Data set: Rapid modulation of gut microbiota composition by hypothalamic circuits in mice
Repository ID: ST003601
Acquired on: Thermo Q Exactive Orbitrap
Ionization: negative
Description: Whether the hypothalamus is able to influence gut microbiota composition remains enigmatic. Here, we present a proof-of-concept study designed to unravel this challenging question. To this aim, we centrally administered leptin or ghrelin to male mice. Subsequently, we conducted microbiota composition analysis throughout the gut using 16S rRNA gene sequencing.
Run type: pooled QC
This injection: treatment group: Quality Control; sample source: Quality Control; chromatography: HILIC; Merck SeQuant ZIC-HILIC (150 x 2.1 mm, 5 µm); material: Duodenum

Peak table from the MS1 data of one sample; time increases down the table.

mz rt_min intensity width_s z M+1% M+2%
168.0313 30.92 2.8e4 55 - - -
180.9739 30.92 2.6e4 123 - - -
161.9146 30.92 2.5e4 103 - - -
183.0116 30.92 2.4e4 55 - - -
145.0163 30.92 1.8e4 58 - - -
116.9084 30.97 8.4e4 273 - - -
137.0002 30.97 5.5e4 13 - - -
158.0834 30.97 3.5e4 123 - - -
212.8853 30.97 3.0e4 19 - - -
127.0050 30.97 2.6e4 19 - - -
299.9187 30.97 2.4e4 58 - - -
424.1775 30.97 2.3e4 19 - - -
127.8713 30.97 2.2e4 26 - - -
87.0035 30.97 2.1e4 45 - - -
375.2753 30.97 2.1e4 23 - - -
196.9210 30.97 1.9e4 29 - - -
130.9936 31.03 2.1e4 39 - - -
112.9825 31.08 7.8e4 23 - - -
103.0410 31.08 3.9e4 45 - - -
229.0163 31.08 3.6e4 26 - - -
193.0875 31.08 2.7e4 97 - - -
155.8668 31.08 2.6e4 77 - - -
92.0351 31.08 2.5e4 23 - - -
138.0209 31.14 1.0e5 264 - - -
150.0019 31.14 4.5e4 39 - - -
123.9356 31.14 2.9e4 142 - - -
94.0166 31.14 2.8e4 39 - - -
262.9754 31.14 2.7e4 42 - - -
227.0931 31.14 2.6e4 45 - - -
204.9325 31.14 2.3e4 42 - - -
140.9817 31.14 2.0e4 13 - - -
453.2845 31.14 2.0e4 36 - - -
197.0230 31.19 4.1e4 119 - - -
203.0356 31.19 4.0e4 42 - - -
186.0426 31.19 3.4e4 39 - - -
182.9684 31.19 3.4e4 26 - - -
211.0362 31.19 3.1e4 87 - - -
187.0264 31.19 2.3e4 39 - - -
72.9432 31.25 1.0e5 142 - - -
137.0000 31.25 4.8e4 23 - - -
130.0423 31.25 3.0e4 74 - - -
167.0472 31.25 2.8e4 78 - - -
119.9871 31.25 2.4e4 20 - - -
174.9650 31.25 2.4e4 39 - - -
128.9306 31.25 2.3e4 52 - - -
132.9930 31.30 7.5e5 32 - - -
106.0422 31.30 2.9e5 13 - - -
110.0372 31.30 1.2e5 23 - - -
134.8959 31.30 1.0e5 110 - - -
91.0157 31.30 4.5e4 20 - - -
181.9005 31.30 2.5e4 16 - - -
189.0781 31.30 2.5e4 52 - - -
82.0301 31.30 2.2e4 23 - - -
179.0217 31.30 2.1e4 58 - - -
84.0288 31.30 2.1e4 26 - - -
90.9862 31.30 2.1e4 19 - - -
194.9243 31.30 2.1e4 42 - - -
126.9817 31.30 2.0e4 20 - - -
119.0263 31.30 1.9e4 39 - - -
112.9910 31.35 8.3e4 68 - - -
128.9954 31.35 3.2e4 45 - - -
141.0212 31.35 2.3e4 29 - - -
241.8992 31.35 2.2e4 26 - - -
191.8596 31.41 3.9e4 52 - - -
147.9714 31.41 2.4e4 52 - - -
180.8412 31.41 2.2e4 23 - - -
201.0777 31.41 2.1e4 32 - - -
168.8334 31.41 1.9e4 23 - - -
280.8536 31.52 2.4e4 42 - - -
263.9548 31.52 2.4e4 87 - - -
175.0620 31.57 3.1e4 103 - - -
144.0314 31.57 2.1e4 65 - - -
138.0320 31.62 9.4e4 23 - - -
237.8612 31.62 2.8e4 42 - - -
133.9930 31.62 2.6e4 103 - - -
146.9731 31.68 5.3e4 61 - - -
247.9886 31.68 2.8e4 65 - - -
187.0623 31.68 2.8e4 71 - - -
166.0552 31.68 2.5e4 100 - - -
167.0110 31.68 1.9e4 19 - - -
112.9387 31.68 1.9e4 26 - - -
82.9724 31.73 4.2e5 61 - - -
146.9726 31.73 4.7e4 49 - - -
213.0000 31.73 3.2e4 55 - - -
154.9999 31.73 2.5e4 136 - - -
172.9586 31.73 2.0e4 19 - - -
73.0296 31.73 1.9e4 45 - - -
66.0097 31.78 4.3e5 29 - - -
157.0518 31.78 2.6e4 39 - - -
200.0322 31.78 2.4e4 36 - - -
112.8974 31.78 2.4e4 42 - - -
167.9984 31.78 2.2e4 23 - - -
127.0525 31.84 2.0e4 39 - - -
137.9679 31.84 1.9e4 35 - - -
182.9565 31.84 1.7e4 19 - - -
89.0250 31.89 6.4e5 13 - - -
135.9221 31.89 4.6e5 258 - - -
149.9893 31.89 4.5e4 45 - - -
228.8994 31.89 3.0e4 74 - - -
350.1258 31.89 2.8e4 23 - - -
115.0413 31.89 2.3e4 52 - - -
180.0344 31.89 2.3e4 26 - - -
183.0209 31.89 2.3e4 26 - - -
164.0728 31.89 2.2e4 32 - - -
90.9805 31.95 1.4e5 58 - - -
222.8962 31.95 3.7e4 61 - - -
94.0166 31.95 2.8e4 36 - - -
177.0425 31.95 2.5e4 19 - - -
144.9040 31.95 2.4e4 55 - - -
252.9417 31.95 2.3e4 29 - - -
120.9292 31.95 2.1e4 19 - - -
132.9930 32.00 7.3e5 26 - - -
91.0276 32.00 1.7e5 62 - - -
137.0003 32.00 6.4e4 16 - - -
229.0164 32.00 3.3e4 16 - - -
291.8990 32.00 2.9e4 55 - - -
197.0439 32.00 2.6e4 29 - - -
204.9741 32.00 2.5e4 13 - - -
177.9138 32.00 2.4e4 26 - - -
132.0216 32.00 2.2e4 26 - - -
122.8955 32.00 1.7e4 26 - - -
91.0016 32.05 6.2e5 133 - - -
98.0257 32.05 3.7e4 100 - - -
146.0219 32.05 2.2e4 45 - - -
136.0357 32.05 2.1e4 55 - - -
316.9099 32.05 2.1e4 29 - - -
112.9827 32.11 7.3e4 29 - - -
146.9610 32.11 5.2e4 26 - - -
245.9471 32.16 2.8e4 26 - - -
74.9404 32.16 2.2e4 45 - - -
140.9817 32.16 2.1e4 62 - - -
247.9887 32.22 3.1e4 36 - - -
200.0322 32.27 2.6e4 26 - - -
191.1083 32.27 2.2e4 19 - - -
132.8691 32.33 8.7e5 347 - - -
182.9729 32.33 4.4e4 36 - - -
375.2753 32.33 2.0e4 26 - - -
89.0251 32.38 7.0e5 39 - - -
175.0620 32.38 3.4e4 19 - - -
187.0623 32.38 2.5e4 23 - - -
225.0619 32.38 2.4e4 29 - - -
282.9404 32.38 2.2e4 26 - - -
155.9951 32.38 2.1e4 68 - - -
169.0152 32.43 3.9e4 123 - - -
112.9924 32.43 3.2e4 23 - - -
348.8688 32.43 2.3e4 23 - - -
183.0098 32.49 2.9e4 52 - - -
261.8129 32.49 2.8e4 65 - - -
197.0230 32.49 2.7e4 39 - - -
189.0418 32.49 2.3e4 26 - - -
168.8331 32.49 1.9e4 23 - - -
82.9723 32.54 4.2e5 19 - - -
61.9913 32.54 2.3e4 26 - - -
193.8161 32.59 2.4e4 32 - - -
66.0097 32.76 4.5e5 58 - - -
